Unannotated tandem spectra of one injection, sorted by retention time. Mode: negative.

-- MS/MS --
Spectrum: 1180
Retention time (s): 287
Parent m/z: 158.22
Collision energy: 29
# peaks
158.01 / 100
114.85 / 2
112.78 / 1
139.02 / 1
139.99 / 1

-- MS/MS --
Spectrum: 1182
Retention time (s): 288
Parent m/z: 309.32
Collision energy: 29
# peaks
291.25 / 100
292.26 / 10
227.23 / 8

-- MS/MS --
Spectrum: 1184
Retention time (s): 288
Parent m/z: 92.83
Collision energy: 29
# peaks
92.78 / 100
63.91 / 1

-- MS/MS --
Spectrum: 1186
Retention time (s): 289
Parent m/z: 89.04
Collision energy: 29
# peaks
88.91 / 100
88.29 / 63

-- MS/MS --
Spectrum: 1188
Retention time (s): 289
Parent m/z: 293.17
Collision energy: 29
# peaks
236.14 / 100
221.15 / 36
193.12 / 23
249.10 / 19

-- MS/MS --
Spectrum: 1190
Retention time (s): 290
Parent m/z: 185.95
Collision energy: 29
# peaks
166.86 / 100
165.99 / 62
147.89 / 53
168.03 / 49
146.83 / 45
123.74 / 39
92.90 / 31
91.80 / 30
124.91 / 29
145.91 / 21

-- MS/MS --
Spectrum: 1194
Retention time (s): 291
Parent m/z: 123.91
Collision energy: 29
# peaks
123.86 / 100
61.75 / 35
79.76 / 30
90.71 / 12
78.96 / 11
59.67 / 11
104.91 / 5
96.78 / 4
108.86 / 2
108.03 / 2

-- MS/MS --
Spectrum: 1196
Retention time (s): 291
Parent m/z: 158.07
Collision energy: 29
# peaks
157.95 / 100
112.86 / 2
138.91 / 1
129.00 / 1

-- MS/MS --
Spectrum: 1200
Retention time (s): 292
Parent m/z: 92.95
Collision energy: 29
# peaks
92.81 / 100
60.91 / 1

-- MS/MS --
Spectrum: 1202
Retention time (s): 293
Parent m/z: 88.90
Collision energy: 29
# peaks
88.76 / 100
70.91 / 1
86.05 / 1

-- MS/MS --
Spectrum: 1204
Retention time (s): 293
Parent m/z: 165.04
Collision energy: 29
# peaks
136.84 / 100
148.96 / 74
146.91 / 66
132.90 / 50
165.08 / 40
92.80 / 39
100.85 / 33
120.80 / 32
101.83 / 30
73.83 / 26

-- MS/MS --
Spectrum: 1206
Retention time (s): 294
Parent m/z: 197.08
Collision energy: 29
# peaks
179.01 / 100
153.01 / 42

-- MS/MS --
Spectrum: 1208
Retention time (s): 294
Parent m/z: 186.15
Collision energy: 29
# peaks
166.91 / 100
167.89 / 68
147.81 / 57
146.94 / 45
123.90 / 37
124.96 / 35
165.86 / 35
91.81 / 30
90.84 / 25
92.90 / 19

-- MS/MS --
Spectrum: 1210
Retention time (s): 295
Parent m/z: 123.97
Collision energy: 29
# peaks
123.86 / 100
61.68 / 36
79.70 / 35
90.78 / 8
59.88 / 8
104.98 / 8
96.89 / 5
94.65 / 4
103.91 / 2

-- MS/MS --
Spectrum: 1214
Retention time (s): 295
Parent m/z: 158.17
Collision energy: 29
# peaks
158.05 / 100
138.75 / 1
114.75 / 1
140.89 / 1

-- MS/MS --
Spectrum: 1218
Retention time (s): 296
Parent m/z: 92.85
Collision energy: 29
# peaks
92.75 / 100
72.93 / 1
73.95 / 1

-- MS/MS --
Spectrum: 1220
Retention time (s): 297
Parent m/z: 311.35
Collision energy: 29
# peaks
293.15 / 100
193.11 / 26
294.18 / 18
211.05 / 17
171.08 / 14
292.18 / 8
138.93 / 7
194.10 / 4

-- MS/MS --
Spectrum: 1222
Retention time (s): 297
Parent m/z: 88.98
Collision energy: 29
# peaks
88.79 / 100
87.89 / 24

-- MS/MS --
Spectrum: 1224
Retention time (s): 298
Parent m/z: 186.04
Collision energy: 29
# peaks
166.91 / 100
165.78 / 48
168.05 / 43
148.01 / 40
146.88 / 34
91.91 / 30
123.84 / 28
124.99 / 22
140.83 / 19
90.83 / 14

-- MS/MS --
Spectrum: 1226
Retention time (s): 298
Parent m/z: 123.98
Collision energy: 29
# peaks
123.91 / 100
61.72 / 39
79.83 / 35
90.76 / 21
105.01 / 12
59.86 / 12
79.21 / 8
80.88 / 3

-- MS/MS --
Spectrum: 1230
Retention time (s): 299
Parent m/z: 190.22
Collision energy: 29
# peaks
190.15 / 100
189.33 / 12

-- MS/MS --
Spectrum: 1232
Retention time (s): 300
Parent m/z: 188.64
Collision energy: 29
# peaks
189.09 / 100
188.33 / 8

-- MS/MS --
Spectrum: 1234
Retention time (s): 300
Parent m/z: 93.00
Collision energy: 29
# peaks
92.77 / 100
61.94 / 1

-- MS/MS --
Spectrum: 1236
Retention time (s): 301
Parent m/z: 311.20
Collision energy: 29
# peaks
293.14 / 100
170.96 / 23
294.21 / 18
210.97 / 12
139.02 / 11
193.03 / 8

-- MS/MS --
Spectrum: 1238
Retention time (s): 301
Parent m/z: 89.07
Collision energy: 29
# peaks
88.75 / 100
75.01 / 1

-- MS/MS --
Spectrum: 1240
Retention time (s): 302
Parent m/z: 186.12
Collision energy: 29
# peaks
166.81 / 100
124.85 / 64
167.96 / 51
146.82 / 45
165.92 / 41
147.88 / 38
124.00 / 37
141.03 / 34
90.73 / 25
92.86 / 23

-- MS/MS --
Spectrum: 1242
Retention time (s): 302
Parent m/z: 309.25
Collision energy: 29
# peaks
291.21 / 100
292.24 / 15
170.97 / 13
155.04 / 10
192.93 / 9
251.18 / 6
265.18 / 6
263.10 / 5

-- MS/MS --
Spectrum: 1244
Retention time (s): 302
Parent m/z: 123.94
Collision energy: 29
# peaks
123.84 / 100
61.84 / 17
90.84 / 12
79.77 / 9
59.78 / 8
104.93 / 5
106.98 / 2
121.01 / 1

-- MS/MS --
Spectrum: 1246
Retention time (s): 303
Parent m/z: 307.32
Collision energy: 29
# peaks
261.07 / 100
154.89 / 28
262.15 / 20
201.05 / 18
140.95 / 11
259.14 / 9
122.91 / 7
136.98 / 7
289.26 / 7
243.11 / 5

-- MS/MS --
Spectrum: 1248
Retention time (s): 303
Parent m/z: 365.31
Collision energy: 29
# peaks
347.17 / 100
348.33 / 22

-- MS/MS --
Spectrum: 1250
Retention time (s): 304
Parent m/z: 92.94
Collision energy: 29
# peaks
92.72 / 100
60.89 / 1

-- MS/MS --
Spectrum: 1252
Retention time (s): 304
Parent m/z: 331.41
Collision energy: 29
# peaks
313.28 / 100
331.33 / 24
314.33 / 22

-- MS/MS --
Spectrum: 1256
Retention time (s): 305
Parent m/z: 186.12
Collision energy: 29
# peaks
166.93 / 100
167.98 / 54
124.95 / 53
147.89 / 47
165.98 / 45
124.01 / 43
140.91 / 40
186.11 / 38
147.02 / 38
115.92 / 21

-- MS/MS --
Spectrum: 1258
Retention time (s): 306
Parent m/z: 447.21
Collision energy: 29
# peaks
447.10 / 100
417.22 / 23
347.11 / 10
148.81 / 9
418.28 / 4
432.22 / 4
158.78 / 4
178.86 / 2
348.11 / 2
267.26 / 2

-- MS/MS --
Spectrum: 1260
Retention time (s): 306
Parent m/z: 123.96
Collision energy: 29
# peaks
123.80 / 100
90.85 / 17
79.65 / 15
61.67 / 10
59.84 / 5
104.69 / 5
91.86 / 1
82.92 / 1

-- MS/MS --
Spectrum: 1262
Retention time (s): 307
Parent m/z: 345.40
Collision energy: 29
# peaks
313.34 / 100
331.35 / 30
314.26 / 26
332.47 / 6

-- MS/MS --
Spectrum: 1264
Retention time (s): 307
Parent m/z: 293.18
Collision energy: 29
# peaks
275.18 / 100
211.14 / 30
236.06 / 20
265.22 / 13
249.16 / 12
276.32 / 9
235.10 / 9
183.05 / 8
221.12 / 7
171.04 / 4

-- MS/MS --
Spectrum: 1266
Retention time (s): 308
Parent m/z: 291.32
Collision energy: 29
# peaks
185.07 / 100
273.17 / 55
247.03 / 17
197.02 / 14
171.00 / 12
186.07 / 9
274.23 / 9
125.06 / 7
289.13 / 7
209.11 / 6

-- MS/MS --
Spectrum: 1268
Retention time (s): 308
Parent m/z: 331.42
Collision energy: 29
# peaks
313.35 / 100
331.28 / 23
314.35 / 20

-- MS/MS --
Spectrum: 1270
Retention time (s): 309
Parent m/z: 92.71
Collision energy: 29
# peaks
92.82 / 100
90.94 / 1
72.10 / 1

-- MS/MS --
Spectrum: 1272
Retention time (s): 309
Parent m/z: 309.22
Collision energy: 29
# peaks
263.18 / 100
264.11 / 18
291.26 / 15
155.00 / 10
170.95 / 5
138.98 / 5
265.27 / 4

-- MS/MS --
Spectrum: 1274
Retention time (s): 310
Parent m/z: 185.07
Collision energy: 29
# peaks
185.02 / 100
166.94 / 10
165.91 / 10
140.94 / 4
139.94 / 4
147.02 / 3
125.03 / 3
165.00 / 3
145.98 / 3
90.74 / 2

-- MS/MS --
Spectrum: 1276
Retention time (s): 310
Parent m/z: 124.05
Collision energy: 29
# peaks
123.86 / 100
90.71 / 33
79.71 / 19
61.86 / 19
59.85 / 5
79.09 / 3
104.97 / 2
80.89 / 2

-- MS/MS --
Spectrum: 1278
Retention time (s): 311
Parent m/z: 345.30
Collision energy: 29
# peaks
313.36 / 100
331.35 / 28
314.37 / 17
332.40 / 6

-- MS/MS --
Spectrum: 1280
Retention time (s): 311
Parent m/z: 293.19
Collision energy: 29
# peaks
275.12 / 100
236.12 / 67
249.11 / 57
235.06 / 40
221.24 / 26
112.98 / 20
248.11 / 11
250.18 / 9
220.37 / 7
177.12 / 6

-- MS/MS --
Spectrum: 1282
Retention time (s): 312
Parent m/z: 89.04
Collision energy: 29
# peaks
88.69 / 100
87.80 / 13

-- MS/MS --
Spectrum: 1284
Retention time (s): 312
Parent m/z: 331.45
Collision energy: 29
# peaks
313.30 / 100
331.28 / 25
314.30 / 25

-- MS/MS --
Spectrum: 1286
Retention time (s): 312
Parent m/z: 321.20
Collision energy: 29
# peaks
303.15 / 100
277.18 / 20
165.04 / 7
263.17 / 7

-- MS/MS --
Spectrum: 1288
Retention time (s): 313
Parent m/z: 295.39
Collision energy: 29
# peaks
277.12 / 100
170.99 / 74
278.16 / 16
171.92 / 6

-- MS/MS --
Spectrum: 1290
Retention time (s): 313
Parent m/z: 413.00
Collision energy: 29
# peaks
279.12 / 100
218.96 / 28
278.52 / 20
144.85 / 17
369.15 / 10
189.01 / 8
295.25 / 7
395.33 / 7

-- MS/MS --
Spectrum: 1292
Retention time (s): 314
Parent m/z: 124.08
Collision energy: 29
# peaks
123.78 / 100
90.68 / 24
61.82 / 22
79.62 / 15
96.92 / 7
59.87 / 5

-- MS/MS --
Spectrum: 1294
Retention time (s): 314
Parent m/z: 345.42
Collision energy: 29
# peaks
313.22 / 100
331.32 / 29
314.22 / 24
332.41 / 7

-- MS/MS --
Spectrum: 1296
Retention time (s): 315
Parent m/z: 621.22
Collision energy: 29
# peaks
537.10 / 100
579.25 / 10
550.99 / 9

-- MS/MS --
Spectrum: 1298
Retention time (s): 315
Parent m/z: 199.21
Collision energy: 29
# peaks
199.15 / 100
180.98 / 1

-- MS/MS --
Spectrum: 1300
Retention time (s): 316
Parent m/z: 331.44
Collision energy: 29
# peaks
313.23 / 100
314.23 / 25
331.27 / 24

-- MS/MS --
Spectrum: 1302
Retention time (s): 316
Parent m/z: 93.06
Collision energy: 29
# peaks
92.77 / 100
73.90 / 1
61.02 / 1
72.95 / 1
76.98 / 1
59.91 / 1

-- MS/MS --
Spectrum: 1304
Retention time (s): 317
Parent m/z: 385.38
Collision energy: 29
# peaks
355.22 / 100
356.25 / 19
148.83 / 6

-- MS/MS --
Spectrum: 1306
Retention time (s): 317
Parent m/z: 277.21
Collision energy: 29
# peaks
233.19 / 100
234.19 / 15

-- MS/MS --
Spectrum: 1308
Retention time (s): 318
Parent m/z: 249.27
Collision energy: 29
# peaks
205.08 / 100
231.13 / 17
247.11 / 10
206.18 / 8
151.06 / 7
249.23 / 5

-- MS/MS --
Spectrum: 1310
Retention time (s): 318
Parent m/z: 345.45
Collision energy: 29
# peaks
313.32 / 100
331.32 / 27
314.28 / 22
332.36 / 7

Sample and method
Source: Nicotiana tabacum
Strain: White Burley
Material: leaf
Method: LC-MS negative ion mode, Thermo LTQ
Project: M-CMV infected Nicotiana tabacum
Repository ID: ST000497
